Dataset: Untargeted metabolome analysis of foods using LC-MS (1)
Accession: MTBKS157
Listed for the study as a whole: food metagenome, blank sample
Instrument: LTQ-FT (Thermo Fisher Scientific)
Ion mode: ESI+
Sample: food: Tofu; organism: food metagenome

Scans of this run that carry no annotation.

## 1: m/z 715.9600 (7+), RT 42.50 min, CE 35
m/z | 801.751 | 879.624 | 752.106 | 782.915 | 733.254 | 763.848 | 1947.184 | 687.356 | 803.141 | 798.916
RelativeIntensity | 100 | 51 | 40 | 38 | 31 | 30 | 13 | 12 | 9 | 8

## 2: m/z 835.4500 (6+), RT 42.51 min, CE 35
m/z | 879.686 | 902.408 | 961.957 | 939.350 | 916.336 | 1099.034 | 801.616 | 1099.770 | 876.163 | 802.289
RelativeIntensity | 100 | 41 | 28 | 28 | 17 | 12 | 11 | 8 | 7 | 5

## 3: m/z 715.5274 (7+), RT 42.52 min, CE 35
m/z | 801.878 | 879.574 | 783.094 | 752.053 | 733.151 | 763.709 | 687.319 | 803.513 | 916.510 | 798.954
RelativeIntensity | 100 | 57 | 35 | 33 | 28 | 27 | 15 | 10 | 9 | 8

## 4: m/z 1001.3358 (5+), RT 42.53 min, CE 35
m/z | 1099.230 | 1127.488 | 1173.989 | 1145.330 | 961.826 | 1201.869 | 1098.585 | 1173.230 | 1967.872 | 1094.699
RelativeIntensity | 100 | 33 | 17 | 13 | 10 | 8 | 7 | 6 | 6 | 5

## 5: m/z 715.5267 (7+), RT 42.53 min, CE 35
m/z | 801.736 | 879.686 | 782.872 | 752.052 | 763.845 | 733.309 | 687.487 | 802.592 | 798.871 | 780.130
RelativeIntensity | 100 | 53 | 44 | 37 | 32 | 24 | 20 | 13 | 7 | 7

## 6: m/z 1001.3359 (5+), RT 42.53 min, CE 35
m/z | 1099.123 | 1127.332 | 1173.652 | 961.800 | 1145.373 | 1201.887 | 1961.636 | 1094.719 | 1876.356 | 1934.880
RelativeIntensity | 100 | 34 | 15 | 12 | 8 | 7 | 6 | 4 | 4 | 2

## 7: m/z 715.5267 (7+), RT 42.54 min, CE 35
m/z | 801.697 | 879.479 | 751.970 | 782.881 | 733.087 | 763.742 | 1946.025 | 687.326 | 802.659 | 902.042
RelativeIntensity | 100 | 50 | 29 | 28 | 27 | 26 | 21 | 15 | 10 | 9

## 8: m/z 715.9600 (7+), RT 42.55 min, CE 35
m/z | 801.807 | 879.570 | 752.067 | 782.950 | 733.205 | 763.793 | 687.364 | 798.887 | 1961.223 | 916.217
RelativeIntensity | 100 | 74 | 46 | 39 | 36 | 36 | 15 | 13 | 9 | 8

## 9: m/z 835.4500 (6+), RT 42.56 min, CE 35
m/z | 879.722 | 902.292 | 939.407 | 1982.601 | 916.474 | 1099.356 | 962.309 | 961.653 | 802.188 | 801.559
RelativeIntensity | 100 | 42 | 31 | 22 | 22 | 17 | 15 | 15 | 10 | 10

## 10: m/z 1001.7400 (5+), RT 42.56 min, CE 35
m/z | 1099.107 | 1127.314 | 1173.616 | 1145.178 | 961.815 | 1201.889 | 1993.333 | 1094.831 | 1997.806 | 1985.359
RelativeIntensity | 100 | 23 | 21 | 11 | 9 | 8 | 5 | 5 | 5 | 4

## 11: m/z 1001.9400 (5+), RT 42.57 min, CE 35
m/z | 1099.139 | 1127.383 | 961.814 | 1173.447 | 1202.141 | 1145.001 | 1174.049 | 1128.052 | 1984.552 | 1094.708
RelativeIntensity | 100 | 16 | 10 | 10 | 9 | 7 | 7 | 4 | 4 | 3

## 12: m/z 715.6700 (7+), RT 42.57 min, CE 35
m/z | 801.728 | 879.466 | 1960.702 | 751.987 | 782.864 | 733.122 | 763.678 | 687.411 | 1972.725 | 1996.311
RelativeIntensity | 100 | 46 | 36 | 34 | 33 | 27 | 21 | 12 | 11 | 9

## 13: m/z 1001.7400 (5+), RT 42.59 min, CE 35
m/z | 1099.085 | 1999.729 | 1127.372 | 1173.661 | 961.802 | 1145.042 | 1201.868 | 1988.102 | 1094.740 | 1100.103
RelativeIntensity | 100 | 47 | 24 | 17 | 11 | 10 | 7 | 5 | 4 | 3

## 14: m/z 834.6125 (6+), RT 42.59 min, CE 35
m/z | 879.778 | 1987.329 | 902.057 | 916.442 | 1099.141 | 801.853 | 902.687 | 939.103 | 962.245 | 939.732
RelativeIntensity | 100 | 32 | 30 | 24 | 22 | 22 | 18 | 18 | 17 | 12

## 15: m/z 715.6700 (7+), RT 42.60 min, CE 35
m/z | 801.867 | 879.506 | 751.995 | 782.885 | 763.641 | 733.224 | 1957.222 | 1980.964 | 1998.597 | 687.361
RelativeIntensity | 100 | 65 | 42 | 30 | 29 | 27 | 16 | 15 | 15 | 14

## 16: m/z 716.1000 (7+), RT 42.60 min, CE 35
m/z | 802.179 | 801.534 | 879.664 | 752.038 | 783.387 | 733.206 | 763.652 | 687.482 | 1938.090 | 902.385
RelativeIntensity | 100 | 89 | 75 | 70 | 57 | 49 | 31 | 29 | 21 | 18

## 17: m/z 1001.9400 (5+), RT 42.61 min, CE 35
m/z | 1099.229 | 1996.135 | 1127.437 | 1173.749 | 1145.174 | 961.878 | 1098.585 | 1998.853 | 1925.079 | 1201.847
RelativeIntensity | 100 | 48 | 20 | 14 | 11 | 9 | 8 | 7 | 5 | 4

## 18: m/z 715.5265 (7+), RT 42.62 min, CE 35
m/z | 802.061 | 879.665 | 783.106 | 733.248 | 1985.279 | 763.833 | 1993.572 | 752.083 | 1990.763 | 1956.636
RelativeIntensity | 100 | 63 | 52 | 45 | 40 | 34 | 25 | 19 | 14 | 12

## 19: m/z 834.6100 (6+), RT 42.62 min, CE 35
m/z | 879.450 | 901.989 | 939.045 | 961.766 | 916.216 | 1099.101 | 1989.794 | 801.726 | 1989.017 | 1871.917
RelativeIntensity | 100 | 58 | 40 | 32 | 25 | 21 | 20 | 19 | 9 | 8

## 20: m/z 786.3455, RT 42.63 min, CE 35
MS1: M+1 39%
m/z | 582.269 | 768.328 | 588.261 | 606.320 | 564.242 | 481.229 | 554.283 | 562.396 | 750.246 | 751.225
RelativeIntensity | 100 | 92 | 31 | 24 | 23 | 18 | 12 | 10 | 7 | 5

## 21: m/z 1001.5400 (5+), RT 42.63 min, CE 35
m/z | 1099.024 | 1173.549 | 1127.221 | 1145.119 | 961.723 | 1953.429 | 1201.807 | 1888.996 | 1913.571 | 1999.895
RelativeIntensity | 100 | 19 | 19 | 13 | 11 | 8 | 7 | 6 | 4 | 3

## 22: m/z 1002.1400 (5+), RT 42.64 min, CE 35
m/z | 1099.296 | 1127.417 | 1173.877 | 1145.418 | 1098.653 | 961.852 | 1202.055 | 1952.332 | 1173.197 | 1094.631
RelativeIntensity | 100 | 28 | 19 | 10 | 8 | 8 | 8 | 4 | 3 | 3

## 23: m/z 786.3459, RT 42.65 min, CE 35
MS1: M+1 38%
m/z | 582.197 | 768.287 | 588.306 | 606.220 | 564.215 | 481.173 | 750.259 | 562.377 | 751.253 | 306.102
RelativeIntensity | 100 | 96 | 31 | 27 | 25 | 16 | 14 | 12 | 11 | 9

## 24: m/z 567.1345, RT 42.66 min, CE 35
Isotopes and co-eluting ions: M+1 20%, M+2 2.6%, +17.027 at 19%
m/z | 549.039 | 499.086 | 531.039 | 546.309 | 375.239 | 404.304 | 455.394 | 372.938 | 517.131 | 547.216
RelativeIntensity | 100 | 72 | 70 | 56 | 50 | 45 | 40 | 32 | 27 | 25

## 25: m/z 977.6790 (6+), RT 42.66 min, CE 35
m/z | 1123.188 | 1958.547 | 898.778 | 1968.703 | 687.472 | 1124.544 | 1923.042 | 1951.115 | 1118.741 | 1260.495
RelativeIntensity | 100 | 19 | 11 | 9 | 8 | 4 | 4 | 4 | 3 | 3

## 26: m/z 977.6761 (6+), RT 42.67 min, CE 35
m/z | 1123.167 | 1970.739 | 898.870 | 1965.658 | 1974.759 | 687.443 | 961.211 | 1118.931 | 1151.387 | 1124.275
RelativeIntensity | 100 | 22 | 15 | 12 | 11 | 8 | 6 | 6 | 6 | 5

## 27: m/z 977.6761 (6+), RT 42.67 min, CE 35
m/z | 1123.293 | 898.855 | 1980.393 | 687.353 | 1122.679 | 1118.974 | 1994.136 | 1983.260 | 964.313 | 1204.891
RelativeIntensity | 100 | 15 | 9 | 6 | 5 | 5 | 4 | 4 | 3 | 3

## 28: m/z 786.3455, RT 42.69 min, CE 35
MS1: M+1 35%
m/z | 582.193 | 768.377 | 588.406 | 606.255 | 564.227 | 481.171 | 554.182 | 562.323 | 750.317 | 751.341
RelativeIntensity | 100 | 90 | 28 | 27 | 25 | 18 | 13 | 12 | 12 | 9

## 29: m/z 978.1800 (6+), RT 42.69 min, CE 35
m/z | 1123.159 | 1996.195 | 898.780 | 1908.176 | 687.420 | 1966.178 | 1994.384 | 1118.675 | 1933.029 | 1874.468
RelativeIntensity | 100 | 11 | 10 | 8 | 7 | 7 | 6 | 5 | 4 | 4

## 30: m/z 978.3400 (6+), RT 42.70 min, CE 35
m/z | 1123.284 | 898.876 | 687.521 | 1151.390 | 1045.445 | 1205.241 | 1260.579
RelativeIntensity | 100 | 14 | 8 | 3 | 3 | 2 | 2
